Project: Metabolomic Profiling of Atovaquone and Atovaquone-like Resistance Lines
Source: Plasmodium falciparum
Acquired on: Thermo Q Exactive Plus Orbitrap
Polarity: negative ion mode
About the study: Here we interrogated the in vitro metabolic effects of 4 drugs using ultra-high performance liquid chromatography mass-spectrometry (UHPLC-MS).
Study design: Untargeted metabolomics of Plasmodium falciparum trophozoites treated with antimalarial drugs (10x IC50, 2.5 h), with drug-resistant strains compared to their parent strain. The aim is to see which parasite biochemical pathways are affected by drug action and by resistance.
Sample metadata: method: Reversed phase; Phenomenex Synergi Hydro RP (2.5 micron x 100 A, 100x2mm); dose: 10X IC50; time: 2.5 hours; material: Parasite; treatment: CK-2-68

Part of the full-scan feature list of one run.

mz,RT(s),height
333.049,98,1.0e5
145.098,98,9.8e4
267.132,98,5.5e5
222.098,98,1.3e5
292.140,99,2.0e5
220.119,100,1.5e5
393.141,100,1.0e5
310.151,100,4.2e5
224.060,100,3.8e5
388.153,100,2.8e5
370.083,100,1.6e5
160.061,100,1.6e5
308.135,100,1.4e5
301.025,100,1.1e5
292.078,101,4.3e5
226.049,101,4.1e5
286.061,101,2.7e5
291.073,101,2.5e5
361.136,101,1.7e5
196.059,101,1.2e5
295.106,101,1.1e5
267.989,101,9.8e4
294.156,101,3.7e5
211.082,104,1.2e5
173.093,106,7.3e5
213.124,106,3.4e5
247.049,106,3.4e5
255.096,106,1.0e5
401.098,108,1.0e5
127.001,109,2.7e5
158.989,109,9.3e4
305.023,110,3.5e5
169.048,110,3.3e5
238.994,110,1.3e5
177.077,113,1.9e5
331.110,114,1.7e5
330.123,114,1.3e5
319.077,115,3.8e5
312.050,115,3.5e5
246.021,115,2.3e5
306.033,115,2.1e5
244.031,115,2.0e5
408.124,115,1.0e5
388.036,115,9.5e4
149.043,115,9.1e4
216.031,116,1.2e5
180.088,118,6.0e5
96.970,118,6.0e5
162.077,118,4.5e5
148.061,118,2.8e5
192.088,118,1.5e5
320.997,118,1.2e5
157.123,118,2.3e5
169.048,124,2.9e5
178.973,124,1.9e5
132.012,124,2.1e5
214.016,124,1.3e5
217.119,128,6.5e5
96.970,128,5.6e5
341.183,128,1.9e5
201.025,128,1.0e5
196.074,129,2.0e5
335.090,129,1.2e5
258.038,130,9.3e4
166.051,131,1.5e5
269.081,132,1.1e5
96.970,133,5.3e5
299.006,134,4.7e5
381.009,135,1.1e5
409.099,135,4.9e5
234.976,135,3.1e5
169.048,135,2.6e5
218.006,135,1.7e5
236.971,136,1.2e5
198.932,137,1.1e5
100.934,139,1.4e5
96.970,140,5.9e5
500.236,140,3.4e5
191.073,140,1.3e5
114.934,141,2.3e5
308.125,141,1.4e5
228.064,143,2.8e5
213.094,143,2.8e5
250.046,143,2.1e5
188.046,143,1.7e5
374.115,143,1.3e5
505.209,143,1.2e5
261.182,144,4.2e5
436.240,144,2.8e5
359.150,144,2.5e5
365.167,144,2.5e5
270.005,144,2.2e5
312.166,144,2.1e5
434.136,144,1.7e5
313.153,144,1.7e5
430.223,144,1.6e5
576.283,144,1.6e5
192.105,144,9.1e4
299.138,144,1.8e5
131.084,145,1.8e5
130.072,146,1.8e5
130.073,147,1.5e5
294.094,149,3.2e5
370.080,149,1.2e5
169.048,149,2.2e5
178.973,149,1.3e5
299.006,150,2.5e5
373.209,152,1.4e5
231.135,152,1.7e5
288.077,153,5.2e5
198.075,153,2.1e5
130.072,153,1.8e5
359.150,154,2.6e5
303.119,154,1.1e5
436.240,155,2.6e5
281.137,155,2.1e5
576.283,155,1.8e5
310.151,155,9.3e4
222.135,155,2.9e5
430.223,155,2.0e5
303.041,155,1.9e5
299.138,155,1.8e5
434.136,155,1.6e5
374.115,155,1.3e5
192.105,155,1.1e5
505.209,155,1.1e5
363.062,156,1.4e5
251.161,156,9.5e4
331.116,156,1.2e5
131.084,157,2.3e5
486.220,157,1.8e5
480.203,157,1.3e5
349.117,158,1.1e5
118.927,158,1.6e5
163.040,159,1.3e5
536.199,159,1.2e5
132.923,159,9.9e4
586.178,159,9.4e4
276.054,159,6.8e5
278.043,159,2.5e5
399.096,159,1.4e5
409.129,159,1.1e5
181.064,159,1.0e5
319.984,160,1.5e5
300.025,160,1.5e5
117.929,161,6.1e5
114.934,161,2.7e5
103.040,161,2.0e5
100.934,161,1.7e5
487.252,161,1.2e5
238.025,161,1.1e5
272.114,161,9.1e4
415.146,161,9.2e4
338.056,162,2.2e5
415.124,162,1.7e5
344.073,163,1.5e5
288.108,167,1.2e5
338.087,167,1.1e5
316.105,169,1.2e5
92.025,169,2.2e5
274.949,170,1.7e5
271.070,170,1.1e5
293.021,171,3.3e5
136.028,171,2.3e5
233.008,171,1.5e5
375.055,171,1.3e5
254.990,171,1.1e5
203.019,171,1.0e5
299.037,171,3.0e5
215.140,171,1.3e5
375.024,171,1.2e5
217.083,176,3.0e5
288.977,177,1.3e5
287.020,178,1.4e5
293.037,179,1.8e5
134.047,179,6.6e5
96.970,179,6.5e5
233.078,179,5.4e5
271.055,179,4.8e5
180.088,179,4.8e5
225.017,179,3.7e5
260.089,179,3.2e5
130.944,179,2.9e5
214.988,179,2.5e5
158.118,179,1.4e5
181.072,182,1.2e5
335.090,182,1.2e5
291.989,184,3.8e5
285.070,184,1.4e5
460.180,184,1.3e5
217.119,185,1.0e5
246.073,186,3.3e5
232.975,188,4.8e5
181.010,188,1.7e5
203.973,188,1.5e5
301.065,188,1.3e5
201.957,188,1.2e5
223.020,191,7.0e5
207.967,191,5.2e5
169.048,191,2.9e5
